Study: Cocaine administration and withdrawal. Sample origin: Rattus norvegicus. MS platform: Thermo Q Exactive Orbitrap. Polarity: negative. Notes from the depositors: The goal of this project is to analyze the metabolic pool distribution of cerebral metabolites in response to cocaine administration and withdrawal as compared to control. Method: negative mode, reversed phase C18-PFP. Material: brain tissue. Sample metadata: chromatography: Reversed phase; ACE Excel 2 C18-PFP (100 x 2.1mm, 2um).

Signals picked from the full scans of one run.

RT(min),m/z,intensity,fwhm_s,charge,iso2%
1.79,971.2,8.4e3,3,-,-
1.80,281.2,2.7e4,2,1,-
1.81,525.7,1.0e4,2,-,-
1.82,153.1,1.5e4,2,-,-
1.82,489.1,1.4e4,2,-,-
1.82,483.9,1.4e4,2,-,-
1.82,466.9,8.5e3,2,-,-
1.82,187.2,7.9e3,3,-,-
1.82,637.1,6.0e3,3,-,-
1.82,816.2,3.1e4,4,-,-
1.83,443.3,7.6e3,2,-,-
1.83,240.0,6.7e3,2,-,-
1.83,355.1,6.6e3,3,-,-
1.83,444.2,6.5e3,2,-,-
1.84,364.2,3.7e4,2,1,-
1.84,341.1,3.2e4,2,1,10
1.84,270.1,1.1e4,2,-,-
1.84,284.2,5.3e3,7,-,-
1.84,386.2,5.3e3,6,-,-
1.85,304.1,7.6e3,2,-,-
1.85,617.3,7.1e3,2,1,-
1.85,541.2,6.9e3,3,-,-
1.85,349.3,6.4e3,4,-,-
1.86,374.1,1.1e4,3,-,-
1.86,286.1,8.3e3,2,-,-
1.86,711.2,7.0e3,3,1,-
1.86,704.2,9.1e3,2,1,-
1.87,356.0,2.5e4,2,1,-
1.87,284.9,1.7e4,2,-,-
1.87,530.3,1.2e4,3,-,-
1.87,125.0,6.2e3,3,-,-
1.87,650.2,5.9e3,4,-,-
1.88,499.2,2.0e4,2,1,14
1.88,488.1,1.4e4,2,-,-
1.88,241.1,1.1e4,2,-,-
1.88,520.2,7.0e3,4,-,-
1.89,526.3,3.6e4,2,1,15
1.89,332.2,1.6e4,2,1,23
1.89,414.2,1.5e4,2,-,-
1.89,529.3,1.2e4,2,-,-
1.89,253.1,1.1e4,3,-,-
1.89,855.2,8.4e3,18,1,-
1.89,415.2,7.7e3,5,-,-
1.89,746.3,7.4e3,4,-,-
1.89,686.4,6.9e3,2,1,-
1.89,580.3,6.8e3,3,-,-
1.89,256.2,5.8e3,4,-,-
1.89,358.3,2.7e4,2,1,-
1.89,715.4,2.7e4,2,1,15
1.89,215.2,2.1e4,2,-,-
1.89,331.1,2.0e4,2,-,-
1.89,540.5,1.7e4,2,-,-
1.89,344.4,1.5e4,2,-,-
1.89,231.2,1.5e4,2,1,-
1.89,367.3,1.4e4,2,-,-
1.89,385.2,1.2e4,3,-,-
1.89,560.3,8.8e3,2,1,-
1.89,405.3,8.3e3,2,-,-
1.89,337.2,8.0e3,3,-,-
1.89,714.3,6.9e3,4,-,-
1.89,420.3,6.4e3,2,-,-
1.89,776.2,6.0e3,2,-,-
1.89,307.2,6.0e3,3,-,-
1.89,470.3,5.9e3,4,-,-
1.89,933.3,5.4e3,2,-,-
1.89,472.3,5.4e3,4,-,-
1.89,154.0,5.2e3,3,-,-
1.90,218.1,3.2e4,2,1,-
1.90,308.2,2.4e4,6,1,-
1.90,187.1,2.3e4,2,1,-
1.90,249.1,2.1e4,2,1,17
1.90,315.2,1.1e4,2,-,-
1.90,596.3,1.0e4,3,1,-
1.90,521.3,9.7e3,2,-,-
1.90,463.3,6.7e3,5,1,-
1.90,613.3,6.2e3,3,-,-
1.90,735.4,5.9e3,3,-,-
1.90,757.3,5.5e3,3,1,-
1.90,366.1,5.4e3,2,-,-
1.91,311.0,2.9e4,2,1,-
1.91,272.1,1.8e4,2,-,-
1.91,240.1,1.3e4,2,-,-
1.91,234.1,1.1e4,2,1,-
1.91,379.2,1.0e4,2,1,-
1.91,364.2,8.9e3,2,1,-
1.91,647.1,6.1e3,4,1,-
1.91,858.4,6.0e3,3,1,-
1.91,316.2,5.6e3,3,-,-
1.92,301.2,1.3e4,4,1,-
1.92,523.2,1.1e4,2,1,-
1.92,564.2,7.0e3,3,-,-
1.92,298.2,6.5e3,2,-,-
1.92,377.2,5.7e3,4,-,-
1.92,449.2,5.5e3,3,-,-
1.92,699.2,5.3e3,2,-,-
1.92,854.2,1.7e4,12,-,-
1.92,322.2,1.6e4,2,1,-
1.92,683.1,1.6e4,1,1,17
1.92,940.1,9.8e3,3,1,-
1.92,314.3,9.6e3,2,-,-
1.92,646.9,7.3e3,4,1,-
1.92,692.2,7.2e3,10,-,-
1.92,375.1,7.2e3,2,-,-
1.92,669.4,7.0e3,2,-,-
1.92,351.2,6.9e3,2,-,-
1.92,518.3,6.8e3,2,-,-
1.92,300.1,6.7e3,2,-,-
1.92,721.2,6.4e3,5,1,-
1.92,326.2,6.1e3,2,-,-
1.92,556.2,6.1e3,3,-,-
1.92,406.3,5.9e3,4,-,-
1.92,517.3,5.3e3,3,-,-
1.92,259.1,5.3e3,4,-,-
1.92,486.9,5.3e3,4,-,-
1.92,497.3,5.3e3,3,-,-
1.93,293.1,2.0e4,2,1,22
1.93,438.3,9.1e3,2,-,-
1.93,535.5,6.6e3,4,-,-
1.93,355.2,5.9e3,4,-,-
1.93,868.2,5.6e3,5,-,-
1.93,636.2,5.4e3,2,-,-
1.94,810.0,6.2e3,4,-,-
1.94,244.2,6.1e3,3,-,-
1.95,387.1,1.8e4,2,-,-
1.95,439.6,9.8e3,2,-,-
1.95,402.1,6.0e3,2,-,-
1.95,459.2,6.0e3,3,-,-
1.95,675.4,5.7e3,4,-,-
1.96,178.1,2.5e4,2,1,-
1.96,445.1,1.1e4,2,1,-
1.96,531.2,6.2e3,2,-,-
1.97,265.9,3.5e4,2,1,-
1.97,361.1,2.4e4,2,-,-
1.97,134.0,1.5e4,2,-,-
1.97,842.3,8.5e3,5,1,-
1.97,490.1,8.0e3,3,-,-
1.97,575.2,7.2e3,3,-,-
1.97,533.1,6.4e3,1,1,-
1.97,789.4,5.4e3,2,-,-
1.98,319.1,1.3e4,5,1,-
1.98,300.2,6.8e3,2,-,-
1.98,429.2,5.4e3,4,-,-
1.99,283.2,9.1e3,4,-,-
1.99,876.0,5.7e3,3,-,-
1.99,410.2,5.3e3,2,-,-
1.99,477.2,1.9e4,2,1,-
1.99,702.3,7.2e3,3,1,-
1.99,874.4,6.8e3,1,-,-
2.01,592.2,2.5e4,3,1,11
2.01,879.1,9.4e3,2,-,-
2.01,961.4,5.8e3,3,1,-
2.01,591.4,5.6e3,3,-,-
2.02,637.2,6.9e3,2,-,-
2.02,590.3,6.6e3,2,-,-
2.03,215.1,1.1e4,2,-,-
2.03,379.3,5.3e3,2,-,-
2.03,416.1,2.8e4,2,1,-
2.03,471.1,1.0e4,3,1,-
2.03,311.1,1.0e4,2,-,-
2.04,406.3,9.4e3,2,-,-
2.04,179.1,7.7e3,2,-,-
2.05,411.1,1.9e4,2,1,19
2.05,692.1,1.5e4,2,-,-
2.05,622.3,5.7e3,2,-,-
2.05,776.4,2.6e4,3,-,-
2.05,331.2,1.8e4,3,1,11
2.05,930.1,1.3e4,2,1,-
2.05,564.1,9.7e3,2,1,-
2.05,616.2,9.6e3,2,-,-
2.05,493.2,7.7e3,4,-,-
2.05,850.0,5.2e3,2,-,-
2.06,337.1,2.6e4,2,1,7
2.06,540.2,1.5e4,2,1,-
2.06,182.1,1.5e4,2,-,-
2.06,129.0,1.0e4,4,-,-
2.07,549.2,2.6e4,2,1,-
2.07,502.1,1.6e4,3,1,15
2.07,261.1,9.6e3,2,-,-
2.07,486.3,7.6e3,2,1,-
2.07,702.3,7.5e3,2,1,-
2.07,545.3,6.6e3,2,-,-
2.07,315.1,6.1e3,2,-,-
2.08,395.2,1.2e4,2,-,-
2.08,285.2,7.1e3,2,-,-
2.08,309.2,2.6e4,2,1,-
2.08,434.2,1.2e4,2,1,-
2.08,221.2,7.8e3,2,-,-
2.08,220.2,7.0e3,2,-,-
2.08,583.9,5.4e3,4,1,-
2.09,514.3,1.3e4,3,-,-
2.09,376.2,6.6e3,2,-,-
2.09,348.1,6.4e3,3,-,-
2.10,376.8,3.8e4,3,-,-
2.10,181.1,1.3e4,3,-,-
2.10,537.2,1.1e4,3,-,-
2.10,399.1,1.1e4,2,-,-
2.10,864.2,9.6e3,2,1,-
2.10,677.2,7.1e3,2,-,-
2.10,164.1,6.2e3,2,-,-
2.10,879.3,5.3e3,2,-,-
